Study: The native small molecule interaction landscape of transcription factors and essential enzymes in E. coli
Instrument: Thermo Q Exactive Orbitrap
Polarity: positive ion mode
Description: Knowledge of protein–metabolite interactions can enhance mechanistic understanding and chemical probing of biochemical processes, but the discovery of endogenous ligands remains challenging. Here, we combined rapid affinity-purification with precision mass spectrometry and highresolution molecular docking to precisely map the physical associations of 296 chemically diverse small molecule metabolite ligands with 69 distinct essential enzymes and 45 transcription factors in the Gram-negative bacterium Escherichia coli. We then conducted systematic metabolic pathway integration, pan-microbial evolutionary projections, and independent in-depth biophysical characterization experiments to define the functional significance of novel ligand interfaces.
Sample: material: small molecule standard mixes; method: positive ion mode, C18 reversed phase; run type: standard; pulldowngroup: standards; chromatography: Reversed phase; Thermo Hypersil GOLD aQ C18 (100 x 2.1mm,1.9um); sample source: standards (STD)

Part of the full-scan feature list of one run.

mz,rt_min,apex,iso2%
342.886,0.59,7.1e5,-
204.961,0.59,6.7e5,-
292.988,0.59,6.6e5,-
374.896,0.59,6.6e5,-
179.946,0.59,6.5e5,-
400.895,0.59,5.6e5,-
313.884,0.59,5.0e5,-
322.004,0.59,4.9e5,-
394.881,0.59,3.8e5,-
192.962,0.59,3.3e5,-
253.043,0.59,3.1e5,-
441.803,0.59,3.1e5,-
442.934,0.59,2.7e5,-
412.850,0.59,2.6e5,-
162.974,0.60,1.3e6,-
194.990,0.60,1.2e6,6
232.985,0.60,7.2e5,-
322.880,0.60,6.0e5,-
177.949,0.60,5.6e5,-
219.017,0.60,3.7e5,-
312.925,0.60,2.9e5,-
196.957,0.62,6.5e6,4
166.995,0.62,2.6e6,6
194.961,0.62,4.1e5,-
216.943,0.62,4.0e5,-
180.984,0.62,3.3e5,-
330.059,0.63,7.2e5,-
210.972,0.63,4.1e5,-
400.037,0.63,3.0e5,-
298.946,0.63,2.9e5,-
268.104,0.65,1.6e7,1
263.998,0.65,1.9e6,4
342.012,0.65,5.2e5,-
157.011,0.65,4.1e5,-
409.929,0.65,4.0e5,-
280.043,0.65,2.8e5,-
218.139,0.66,4.7e7,1
231.990,0.66,1.7e6,-
171.027,0.66,8.8e5,-
252.048,0.66,8.7e5,-
246.862,0.66,6.0e5,-
173.961,0.66,3.4e5,-
185.006,0.73,4.6e5,-
163.977,0.75,3.0e5,-
264.873,0.76,1.8e6,-
224.927,0.76,1.1e6,-
238.943,0.76,5.4e5,-
281.912,0.76,3.7e5,-
332.075,0.80,3.7e5,-
385.008,0.82,6.4e5,-
285.083,0.82,4.8e5,-
153.041,0.82,3.6e5,-
280.974,0.85,3.2e6,3
181.050,0.85,1.2e6,-
191.972,0.85,9.4e5,-
218.959,0.85,5.6e5,-
269.024,0.85,4.4e5,-
297.019,0.85,3.1e5,8
241.029,0.85,2.7e5,-
167.056,0.92,5.1e6,-
266.981,0.92,2.7e6,2
238.986,0.92,1.1e6,-
196.097,0.92,1.1e6,-
366.906,0.92,6.2e5,-
256.997,0.92,5.4e5,-
284.992,0.92,5.1e5,-
245.046,0.92,4.8e5,-
317.000,0.92,4.4e5,-
387.025,0.92,4.3e5,-
249.006,0.92,3.5e5,-
259.062,0.92,3.0e5,-
444.920,0.92,2.8e5,-
278.015,1.08,7.6e5,3
200.001,1.08,5.6e5,-
218.011,1.08,4.9e5,-
299.069,1.08,3.6e5,-
345.931,1.08,3.4e5,-
289.040,1.08,3.3e5,-
250.020,1.08,3.2e5,-
271.074,1.08,2.8e5,-
261.066,1.08,2.7e5,-
302.905,1.15,2.6e5,-
352.847,1.15,2.6e5,8
189.001,1.17,3.8e5,-
282.884,1.19,9.9e5,5
267.896,1.19,2.5e5,-
232.975,1.25,1.4e6,3
329.324,1.25,2.6e5,-
354.079,1.36,2.6e6,8
220.118,1.37,5.1e6,1
320.043,1.37,1.3e6,5
292.048,1.37,1.1e6,3
290.082,1.37,5.2e5,-
274.037,1.37,4.7e5,-
352.051,1.37,4.1e5,-
276.076,1.37,2.8e5,-
262.087,1.37,2.7e5,-
212.948,1.48,9.6e5,-
216.980,1.48,7.3e5,-
205.029,1.48,5.2e5,-
